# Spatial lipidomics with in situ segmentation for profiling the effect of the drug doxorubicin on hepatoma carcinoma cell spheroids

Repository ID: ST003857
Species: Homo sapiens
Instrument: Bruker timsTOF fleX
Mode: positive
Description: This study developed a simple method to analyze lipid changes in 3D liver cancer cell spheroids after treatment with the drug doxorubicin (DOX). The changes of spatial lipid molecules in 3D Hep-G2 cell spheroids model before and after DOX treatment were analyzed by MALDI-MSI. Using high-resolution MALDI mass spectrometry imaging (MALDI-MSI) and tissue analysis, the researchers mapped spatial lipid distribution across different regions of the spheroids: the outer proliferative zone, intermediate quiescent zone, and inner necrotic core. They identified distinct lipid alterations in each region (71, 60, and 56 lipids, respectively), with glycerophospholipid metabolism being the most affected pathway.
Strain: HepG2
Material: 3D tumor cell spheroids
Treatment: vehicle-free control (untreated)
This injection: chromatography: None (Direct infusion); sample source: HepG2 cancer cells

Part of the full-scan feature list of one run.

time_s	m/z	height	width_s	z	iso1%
649	732.545	7.0e3	1	1	41
649	433.234	5.4e3	1	1	30
649	333.014	5.3e3	1	1	14
649	245.041	3.6e3	1	-	-
649	706.529	3.5e3	1	-	-
650	395.111	1.4e4	2	1	16
650	261.084	5.0e3	2	-	-
650	239.103	5.4e3	1	1	10
651	184.070	1.7e4	1	-	-
651	760.576	8.4e3	1	1	42
651	732.544	7.9e3	1	1	43
651	786.591	4.4e3	1	-	-
651	758.559	4.3e3	0	1	46
651	782.557	4.1e3	1	-	-
651	457.014	7.0e3	0	-	-
651	283.065	3.6e3	0	-	-
652	786.591	5.1e3	1	1	51
652	758.560	3.5e3	1	-	-
653	273.036	1.5e4	0	1	18
653	732.544	7.8e3	1	-	-
653	706.529	6.5e3	1	1	37
653	761.579	5.1e3	2	-	-
653	754.526	4.5e3	2	-	-
653	734.559	4.8e3	1	-	-
654	273.036	6.7e3	0	1	19
654	732.545	8.4e3	1	1	44
654	756.541	4.4e3	2	1	48
654	758.559	3.8e3	1	1	51
654	760.576	1.4e4	3	1	47
654	782.557	9.6e3	3	1	47
654	706.529	7.3e3	3	1	40
654	734.559	6.0e3	2	1	43
654	754.526	5.1e3	3	1	45
654	788.606	4.2e3	3	1	43
654	810.587	3.5e3	2	1	47
655	728.511	4.8e3	2	1	42
656	273.036	1.6e4	1	1	17
656	395.111	6.1e3	1	1	15
656	261.084	4.2e3	2	-	-
656	283.066	3.7e3	1	1	14
656	786.591	5.0e3	2	1	45
656	808.573	3.9e3	2	1	48
657	184.070	8.1e3	0	-	-
657	361.967	4.6e3	0	-	-
657	760.575	3.9e3	0	-	-
657	732.545	3.5e3	0	-	-
658	184.070	1.6e4	1	1	5
658	361.967	6.5e3	1	-	-
658	760.576	6.5e3	1	1	45
658	732.545	6.3e3	1	-	-
658	247.085	3.9e3	1	1	19
658	706.529	3.8e3	1	1	38
658	433.234	3.8e3	1	-	-
658	333.014	3.6e3	1	1	16
659	395.111	1.5e4	1	-	-
659	239.103	5.0e3	1	-	-
659	261.084	4.7e3	1	1	10
659	283.057	8.2e3	0	1	30
659	283.058	4.8e3	0	1	24
660	457.014	4.2e3	0	-	-
660	273.036	1.6e4	0	1	14
660	786.591	5.4e3	1	1	46
661	283.066	3.9e3	1	-	-
661	732.544	1.0e4	1	-	-
662	395.111	4.9e3	1	-	-
662	273.035	7.9e3	1	1	16
662	395.111	5.3e3	1	-	-
663	782.557	1.1e4	1	-	-
663	261.084	4.5e3	1	-	-
663	283.066	3.6e3	1	-	-
663	273.036	1.3e4	0	1	18
663	756.541	4.4e3	3	-	-
663	728.511	4.2e3	1	1	48
663	810.588	3.9e3	1	1	39
664	760.575	1.5e4	0	1	44
664	732.545	9.8e3	0	1	42
664	706.529	8.2e3	0	1	37
664	734.559	6.9e3	0	1	49
664	786.590	5.6e3	0	1	47
664	754.526	5.6e3	1	-	-
664	783.561	4.8e3	1	1	63
664	758.558	4.4e3	0	1	51
664	788.606	4.2e3	0	1	52
664	808.573	3.5e3	0	-	-
665	273.035	9.5e3	0	1	19
665	786.590	5.5e3	1	1	49
665	273.036	1.6e4	1	1	16
665	311.240	5.0e3	1	1	16
665	361.967	4.7e3	1	-	-
665	299.240	3.5e3	1	1	17
665	357.973	4.1e3	0	1	23
666	395.111	5.1e3	1	1	18
666	758.560	3.9e3	1	1	37
667	357.973	3.5e3	1	-	-
667	760.575	7.3e3	1	-	-
667	732.544	6.5e3	1	1	50
667	361.967	5.9e3	1	1	33
667	706.529	4.0e3	1	1	46
667	433.233	3.6e3	1	-	-
667	786.591	3.6e3	1	1	51
668	395.111	1.6e4	1	1	12
668	261.084	5.2e3	1	1	13
668	239.103	4.7e3	1	1	9
668	283.057	4.4e3	1	-	-
668	283.057	4.8e3	0	-	-
668	273.036	1.4e4	1	1	16
668	333.014	3.6e3	1	1	16
669	361.967	6.4e3	0	1	37
669	311.240	5.3e3	0	1	20
669	357.973	4.5e3	0	-	-
669	433.233	4.4e3	0	1	32
669	299.240	4.0e3	0	1	14
669	247.085	3.7e3	0	-	-
669	758.560	5.0e3	2	1	41
669	786.591	6.7e3	1	-	-
669	457.014	4.7e3	0	-	-
669	760.575	1.5e4	1	1	45
669	787.595	3.7e3	1	-	-
669	457.014	5.4e3	0	-	-
669	732.545	1.0e4	2	1	45
669	788.604	3.8e3	1	-	-
671	273.036	8.8e3	1	-	-
671	756.541	4.5e3	2	1	45
671	810.588	3.7e3	2	1	40
671	273.035	9.1e3	0	1	17
672	760.576	1.4e4	0	1	45
672	732.544	9.8e3	0	1	40
672	273.036	9.4e3	0	1	17
672	706.529	7.4e3	0	1	41
672	734.559	6.5e3	0	1	44
672	395.111	5.6e3	0	1	14
672	261.084	3.9e3	1	-	-
672	788.605	3.9e3	0	1	48
672	758.559	4.9e3	0	1	37
673	782.557	9.4e3	4	1	46
673	754.526	5.7e3	2	1	46
673	728.511	4.1e3	2	-	-
673	261.084	4.8e3	1	1	9
673	732.544	9.2e3	2	1	47
673	786.591	5.9e3	2	1	48
673	758.559	4.7e3	2	1	43
673	808.572	3.9e3	2	1	51
674	273.036	1.8e4	1	1	17
675	395.111	1.1e4	1	1	12
675	273.036	6.5e3	0	1	18
675	760.576	4.5e3	0	-	-
675	732.544	3.7e3	0	-	-
675	361.967	5.5e3	1	1	37
676	433.233	4.2e3	1	1	43
676	283.057	4.1e3	2	1	30
676	239.103	3.6e3	2	1	13
676	395.111	1.9e4	2	1	14
677	261.084	5.7e3	2	-	-
677	758.559	3.8e3	3	1	44
677	283.065	4.3e3	1	-	-
678	457.013	4.2e3	0	-	-
678	786.591	6.0e3	1	1	47
679	283.066	3.9e3	1	1	11
679	273.036	1.4e4	0	1	17
680	273.035	1.3e4	0	1	15
680	760.576	1.6e4	1	1	45
680	732.545	1.1e4	1	1	48
680	782.557	1.0e4	1	1	44
680	706.529	8.5e3	1	1	43
680	734.559	6.9e3	1	1	38
680	754.526	5.9e3	1	1	44
680	756.541	4.9e3	1	1	41
680	728.511	4.5e3	1	1	45
680	788.606	4.3e3	1	1	44
680	810.588	3.6e3	1	1	40
681	273.036	1.2e4	1	1	14
681	283.066	3.5e3	1	-	-
682	786.591	6.1e3	1	1	51
683	273.036	1.3e4	0	1	17
683	758.560	5.4e3	1	1	37
683	261.084	5.3e3	0	-	-
685	395.111	1.6e4	2	1	17
685	261.084	5.2e3	2	1	11
685	367.106	3.9e3	2	1	12
685	273.036	1.5e4	0	1	18
685	283.058	4.0e3	2	-	-
686	786.591	7.3e3	1	1	49
687	754.526	6.8e3	1	-	-
687	808.573	3.8e3	5	1	52
687	395.111	6.6e3	0	1	12
688	273.036	1.1e4	0	-	-
688	728.511	5.5e3	3	1	41
688	756.542	5.2e3	2	1	42
688	788.605	4.6e3	2	1	46
688	810.588	3.5e3	2	-	-
688	782.557	1.1e4	3	1	44
688	261.084	4.5e3	3	-	-
689	734.559	8.9e3	2	-	-
689	273.036	1.8e4	0	1	16
689	273.036	1.1e4	0	1	17
689	311.240	4.4e3	0	1	20
690	283.066	3.6e3	1	-	-
690	760.575	1.7e4	0	1	49
690	732.544	1.3e4	0	1	45
690	273.036	1.0e4	0	1	16
690	706.529	9.9e3	0	1	39
690	758.560	6.1e3	0	1	41
691	273.036	1.4e4	0	1	15
691	395.111	5.9e3	1	-	-
691	457.014	1.3e4	0	-	-
693	239.103	3.9e3	2	1	11
693	395.111	1.4e4	2	-	-
693	261.084	4.3e3	2	-	-
693	273.036	1.9e4	0	1	15
693	361.968	4.9e3	0	1	34
693	357.973	3.6e3	0	1	19
694	333.014	3.5e3	0	1	19
694	283.065	3.9e3	1	-	-
694	786.591	6.4e3	2	1	53
695	758.560	5.6e3	2	1	47
695	733.548	5.0e3	2	-	-
695	273.036	1.6e4	0	-	-
695	361.968	4.0e3	1	-	-
696	760.576	1.8e4	2	1	45
696	732.545	1.2e4	2	-	-
696	734.559	9.3e3	1	1	41
696	788.605	5.4e3	2	1	41
697	706.530	1.1e4	1	1	38
697	728.511	5.2e3	3	1	40
697	756.541	5.1e3	2	1	39
697	783.561	4.4e3	5	-	-
698	273.036	1.3e4	0	1	14
698	283.066	4.4e3	0	-	-
698	782.557	1.0e4	5	-	-
698	754.526	6.6e3	2	-	-
698	808.572	4.3e3	2	1	45
699	283.066	3.5e3	1	-	-
699	496.716	1.2e4	0	-	-
699	457.014	7.6e3	0	-	-
700	395.111	1.1e4	0	-	-
701	395.111	1.5e4	2	-	-
701	457.014	6.7e3	0	-	-
702	273.036	1.7e4	1	1	17
702	366.104	1.6e4	2	1	22
702	261.084	4.3e3	3	1	13
703	433.233	3.5e3	0	1	30
703	273.036	1.9e4	1	-	-
703	361.968	3.8e3	0	1	40
703	395.111	5.6e3	0	1	15
704	273.036	1.1e4	0	-	-
704	788.606	3.7e3	2	-	-
705	756.542	4.3e3	3	-	-
706	706.530	9.0e3	2	1	38
706	760.576	1.6e4	2	1	46
706	273.036	1.2e4	0	1	14
706	732.545	1.1e4	1	1	48
706	734.560	7.5e3	2	-	-
706	758.559	4.8e3	2	1	51
706	361.967	3.5e3	0	1	36
706	782.557	9.8e3	4	-	-
706	754.527	6.5e3	4	1	38
706	728.511	5.3e3	3	-	-
706	283.066	3.7e3	0	1	12
707	783.561	4.0e3	4	-	-
707	808.573	4.2e3	2	1	48
707	457.014	4.9e3	0	-	-
707	786.591	5.3e3	2	1	50
707	273.036	1.3e4	1	1	16
708	311.240	3.6e3	0	1	20
708	395.111	9.4e3	1	1	16
708	283.066	5.3e3	2	-	-
709	283.065	3.7e3	1	-	-
710	395.111	1.5e4	2	1	15
710	261.084	4.5e3	2	1	11
710	239.103	3.6e3	2	-	-
710	457.014	6.5e3	0	-	-
710	273.036	1.7e4	1	-	-
710	283.057	7.4e3	1	1	30
710	361.967	3.5e3	1	-	-
710	301.067	3.6e3	0	1	18
711	273.036	1.3e4	0	1	18
711	786.591	6.1e3	1	1	42
711	457.014	8.5e3	0	-	-
712	760.575	1.4e4	0	1	45
712	732.544	1.1e4	0	1	39
712	706.529	8.5e3	0	1	39
712	782.557	8.2e3	3	1	44
712	734.559	6.8e3	2	1	41
712	758.559	5.2e3	0	1	45
712	788.605	4.0e3	0	1	46
713	728.511	4.3e3	2	-	-
713	756.541	5.2e3	2	1	39
714	273.036	9.0e3	0	1	17
714	283.066	4.9e3	1	1	12
715	273.036	1.5e4	0	1	15
715	361.967	3.9e3	0	1	37
715	496.716	1.8e4	0	1	8
715	382.821	1.7e4	0	1	8
715	381.813	1.2e4	0	-	-
715	495.708	6.6e3	0	-	-
715	246.806	5.5e3	0	-	-
715	808.573	3.7e3	2	-	-
715	754.526	5.0e3	2	-	-
716	395.111	7.0e3	1	1	17
716	261.084	4.6e3	2	-	-
716	283.057	4.1e3	0	-	-
717	184.070	9.2e3	0	-	-
717	760.575	4.2e3	0	1	37
718	395.111	1.9e4	1	1	14
718	732.544	4.0e3	1	-	-
718	239.103	4.1e3	1	1	9
718	361.967	4.6e3	1	1	37
718	760.575	4.0e3	1	-	-
718	357.973	3.6e3	1	1	23
718	457.014	4.1e3	0	-	-
718	184.070	1.9e4	1	-	-
719	395.111	1.9e4	0	-	-
719	261.084	6.3e3	0	-	-
719	283.058	5.8e3	1	1	25
719	273.036	1.2e4	1	-	-
719	301.067	3.6e3	1	1	24
719	457.014	3.5e3	0	-	-
719	760.575	1.4e4	1	1	45
719	732.545	9.7e3	1	1	48
719	786.591	6.2e3	1	1	57
719	754.526	5.5e3	1	-	-
719	758.559	4.4e3	1	1	48
719	783.561	3.9e3	1	-	-
719	808.573	3.8e3	1	1	48
719	788.605	3.5e3	2	1	41
720	395.111	5.3e3	0	-	-
721	273.036	1.1e4	0	1	18
721	734.559	5.3e3	2	-	-
721	756.541	4.1e3	2	-	-
721	273.036	1.2e4	0	1	17
722	283.066	4.1e3	1	-	-
722	273.036	1.0e4	0	1	15
722	728.511	4.4e3	3	-	-
722	782.557	9.3e3	3	-	-
722	706.529	6.8e3	2	-	-
722	273.036	9.4e3	1	1	18
722	283.066	4.2e3	1	1	10
723	361.968	4.5e3	0	-	-
724	786.591	5.8e3	1	1	54
724	457.014	5.9e3	0	-	-
724	239.103	4.1e3	1	1	9
725	283.065	5.2e3	1	-	-
725	261.084	5.9e3	2	-	-
726	395.111	2.0e4	1	1	14
726	203.050	3.6e3	1	1	7
726	361.968	6.1e3	0	1	35
726	357.973	4.4e3	0	1	29
726	283.057	9.4e3	0	1	26
726	301.067	5.3e3	0	1	17
727	273.036	1.5e4	1	1	20
727	246.806	3.8e3	0	-	-
727	283.065	3.7e3	1	-	-
727	382.820	1.7e4	0	-	-
727	457.014	6.3e3	0	-	-
728	758.559	4.0e3	1	-	-
728	760.575	1.1e4	1	1	45
728	732.544	8.1e3	1	1	42
728	786.591	5.5e3	1	1	49
728	361.967	3.5e3	1	-	-
728	395.111	5.9e3	1	-	-
728	706.530	7.2e3	2	-	-
728	754.527	4.9e3	3	1	47
728	728.511	4.3e3	2	-	-
729	273.036	1.3e4	0	1	14
729	361.968	4.1e3	0	1	40
729	734.560	6.2e3	2	-	-
729	756.541	4.2e3	2	1	44
729	273.036	1.0e4	1	-	-
730	760.576	1.2e4	2	1	46
730	732.545	8.2e3	1	1	43
730	758.560	3.8e3	1	1	46
730	782.557	8.0e3	3	1	42
731	273.036	7.9e3	1	-	-
731	283.066	3.8e3	1	1	11
731	786.591	4.5e3	2	1	52
732	273.036	4.7e3	1	-	-
732	395.111	1.0e4	0	1	14
732	283.066	5.6e3	0	1	13
733	261.084	5.3e3	2	-	-
733	283.065	4.3e3	1	-	-
734	361.967	5.3e3	1	1	35
734	357.973	4.9e3	1	1	19
734	333.014	3.5e3	1	1	21
734	283.058	4.6e3	1	-	-
734	367.106	4.3e3	2	1	13
735	301.067	3.8e3	1	-	-
735	366.104	1.7e4	2	-	-
735	395.111	1.5e4	2	1	13
735	457.014	1.0e4	0	-	-
735	239.103	3.5e3	2	1	9
735	786.591	8.4e3	0	1	44
735	361.967	6.3e3	0	1	39
736	760.576	1.7e4	1	1	45
736	273.036	1.5e4	0	1	19
736	732.545	1.1e4	1	-	-
736	758.560	4.8e3	1	1	49
736	808.573	3.8e3	1	1	46
736	395.111	7.5e3	0	1	16
736	754.527	5.3e3	1	1	45
736	733.548	4.7e3	1	-	-
